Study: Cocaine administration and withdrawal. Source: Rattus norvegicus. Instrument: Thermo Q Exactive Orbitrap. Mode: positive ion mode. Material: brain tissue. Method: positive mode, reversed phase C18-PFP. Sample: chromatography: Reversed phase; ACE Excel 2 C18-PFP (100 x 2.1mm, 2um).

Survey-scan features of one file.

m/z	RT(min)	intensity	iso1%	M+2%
960.1	5.58	7.8e4	-	-
677.9	5.58	7.7e4	66	-
303.3	5.58	7.3e4	-	-
317.2	5.58	6.5e4	-	-
638.3	5.58	6.3e4	-	-
316.1	5.58	5.5e4	-	-
326.3	5.58	4.5e4	-	-
639.3	5.58	4.4e4	-	-
270.4	5.58	3.2e4	-	-
645.2	5.58	3.2e4	-	-
650.1	5.58	3.1e4	-	-
730.6	5.58	2.7e4	-	-
641.4	5.58	6.4e4	-	-
308.4	5.58	4.7e4	-	-
731.8	5.58	3.8e4	-	-
485.2	5.58	2.7e4	-	-
355.2	5.59	7.1e4	-	-
730.3	5.59	4.0e4	-	-
422.2	5.60	1.3e5	-	-
423.2	5.60	6.9e4	-	-
634.2	5.60	4.7e4	-	-
467.4	5.60	3.3e4	-	-
500.4	5.60	3.3e4	-	-
97.2	5.60	3.2e4	-	-
535.3	5.60	3.1e4	-	-
200.2	5.60	3.0e4	-	-
694.1	5.60	2.9e4	-	-
473.5	5.60	2.9e4	-	-
835.0	5.60	2.8e4	-	-
659.2	5.60	2.6e4	-	-
427.3	5.60	8.6e4	-	-
301.3	5.60	7.6e4	-	-
333.2	5.60	5.1e4	-	-
297.2	5.60	4.7e4	-	-
279.2	5.60	4.2e4	-	-
335.3	5.60	4.1e4	-	-
341.3	5.60	3.7e4	-	-
511.5	5.61	3.1e4	-	-
391.1	5.61	2.7e4	-	-
96.9	5.62	1.1e5	-	-
271.4	5.62	4.3e4	-	-
360.2	5.62	4.2e4	-	-
604.4	5.62	3.8e4	-	-
549.5	5.63	3.3e4	-	-
160.4	5.63	3.0e4	-	-
782.2	5.63	2.8e4	-	-
498.3	5.63	2.7e4	-	-
256.3	5.63	7.5e4	-	-
461.4	5.63	5.6e4	-	-
656.3	5.63	5.4e4	-	-
439.1	5.63	3.5e4	-	-
164.3	5.63	3.2e4	-	-
876.5	5.63	3.0e4	-	-
484.2	5.63	3.0e4	-	-
462.4	5.63	3.0e4	-	-
398.2	5.64	8.9e4	-	-
437.3	5.64	3.1e4	-	-
403.4	5.65	4.7e4	42	-
570.2	5.65	4.3e4	-	-
346.2	5.65	1.1e5	-	-
351.3	5.65	7.1e4	-	-
613.9	5.65	4.7e4	-	-
718.3	5.66	1.1e5	64	26
905.7	5.66	7.8e4	-	-
341.0	5.66	7.7e4	-	-
563.2	5.66	7.4e4	53	-
754.5	5.66	6.6e4	64	-
565.2	5.66	5.9e4	-	-
760.5	5.66	5.7e4	60	-
815.5	5.66	5.6e4	75	-
547.4	5.66	5.0e4	-	-
571.2	5.66	4.6e4	-	-
329.5	5.66	4.4e4	-	-
352.4	5.66	4.3e4	-	-
553.2	5.66	4.2e4	-	-
464.6	5.66	4.1e4	-	-
363.2	5.66	4.0e4	-	-
687.5	5.66	3.9e4	-	-
837.5	5.66	3.9e4	44	-
783.5	5.66	3.9e4	-	-
527.4	5.66	3.7e4	-	-
299.3	5.66	3.7e4	-	-
850.9	5.66	3.5e4	-	-
714.3	5.66	3.5e4	49	-
573.3	5.66	3.5e4	-	-
369.3	5.66	3.3e4	-	-
635.2	5.66	3.3e4	-	-
567.2	5.66	3.3e4	-	-
904.4	5.66	3.1e4	-	-
459.3	5.66	3.0e4	-	-
736.4	5.66	3.0e4	59	-
592.5	5.66	2.9e4	-	-
647.5	5.66	2.9e4	-	-
572.3	5.66	2.8e4	-	-
793.3	5.66	2.7e4	-	-
648.5	5.67	9.8e4	-	-
344.4	5.67	6.5e4	-	-
342.2	5.67	6.0e4	-	-
343.1	5.67	5.7e4	-	-
691.4	5.67	4.3e4	-	-
562.6	5.67	4.2e4	-	-
591.5	5.67	4.1e4	-	-
345.2	5.67	3.9e4	-	-
911.5	5.67	3.5e4	-	-
336.4	5.67	3.4e4	-	-
504.3	5.67	3.3e4	-	-
554.4	5.67	3.2e4	-	-
452.4	5.67	3.2e4	-	-
463.5	5.67	3.1e4	-	-
931.7	5.67	3.0e4	-	-
478.7	5.67	2.9e4	-	-
255.4	5.67	2.8e4	-	-
708.4	5.68	6.7e4	68	-
347.4	5.68	5.8e4	-	-
325.3	5.68	5.5e4	-	-
710.2	5.68	5.5e4	-	-
732.5	5.68	5.0e4	60	-
449.5	5.68	4.4e4	-	-
613.0	5.68	3.7e4	-	-
662.5	5.68	3.6e4	-	-
694.6	5.68	3.5e4	68	-
432.3	5.68	3.0e4	-	-
888.6	5.68	2.9e4	-	-
327.3	5.68	1.2e5	30	-
683.0	5.68	6.5e4	70	-
305.3	5.68	5.8e4	-	-
690.3	5.68	5.5e4	-	-
331.2	5.68	5.3e4	-	-
682.2	5.68	3.8e4	-	-
361.2	5.68	3.3e4	-	-
617.7	5.68	3.1e4	-	-
431.3	5.68	2.9e4	-	-
621.2	5.68	2.7e4	-	-
359.2	5.69	4.2e4	-	-
531.4	5.70	3.6e4	-	-
622.3	5.71	3.5e4	-	-
620.4	5.71	3.4e4	-	-
424.3	5.71	2.6e4	-	-
337.3	5.72	7.2e4	33	-
890.0	5.72	5.9e4	-	-
615.4	5.72	5.5e4	46	-
613.6	5.72	5.1e4	-	-
906.7	5.72	5.1e4	68	-
681.2	5.72	4.6e4	-	-
339.3	5.72	4.0e4	-	-
684.2	5.72	3.6e4	-	-
553.5	5.72	3.4e4	-	-
928.7	5.72	3.3e4	-	-
628.3	5.72	3.1e4	-	-
743.5	5.72	3.0e4	-	-
475.8	5.72	3.0e4	-	-
693.3	5.72	3.0e4	-	-
625.3	5.72	3.0e4	-	-
909.4	5.72	2.9e4	80	-
471.3	5.72	2.9e4	-	-
665.6	5.72	2.7e4	-	-
939.7	5.72	2.7e4	-	-
353.3	5.73	1.0e5	-	-
315.0	5.73	6.8e4	-	-
331.2	5.73	6.5e4	-	-
606.4	5.73	6.1e4	-	-
879.6	5.73	5.6e4	-	-
593.6	5.73	4.6e4	-	-
565.8	5.73	4.2e4	-	-
389.2	5.73	3.8e4	-	-
710.5	5.73	3.6e4	-	-
303.3	5.73	3.6e4	-	-
692.3	5.73	3.2e4	-	-
875.5	5.73	3.1e4	-	-
453.3	5.73	3.1e4	-	-
335.3	5.73	2.8e4	-	-
442.2	5.73	2.8e4	-	-
689.6	5.73	2.7e4	-	-
800.5	5.73	2.7e4	-	-
548.2	5.73	6.5e4	49	-
298.3	5.73	4.9e4	-	-
584.3	5.73	4.7e4	-	-
281.2	5.73	4.2e4	-	-
540.2	5.73	4.0e4	-	-
853.7	5.73	4.0e4	-	-
890.6	5.73	3.9e4	54	-
160.4	5.73	3.8e4	-	-
283.4	5.73	3.1e4	-	-
624.2	5.73	2.9e4	-	-
568.4	5.73	2.7e4	-	-
548.3	5.74	3.9e4	-	-
367.3	5.74	3.7e4	-	-
911.2	5.74	3.6e4	-	-
906.2	5.74	3.5e4	-	-
439.8	5.74	3.4e4	-	-
370.7	5.74	3.1e4	-	-
164.9	5.76	5.8e4	-	-
521.7	5.76	3.6e4	-	-
539.3	5.76	3.2e4	-	-
721.2	5.76	1.2e5	35	-
361.1	5.76	5.2e4	-	-
626.3	5.76	3.9e4	-	-
381.4	5.77	5.4e4	-	-
361.8	5.77	4.8e4	-	-
308.3	5.77	4.1e4	-	-
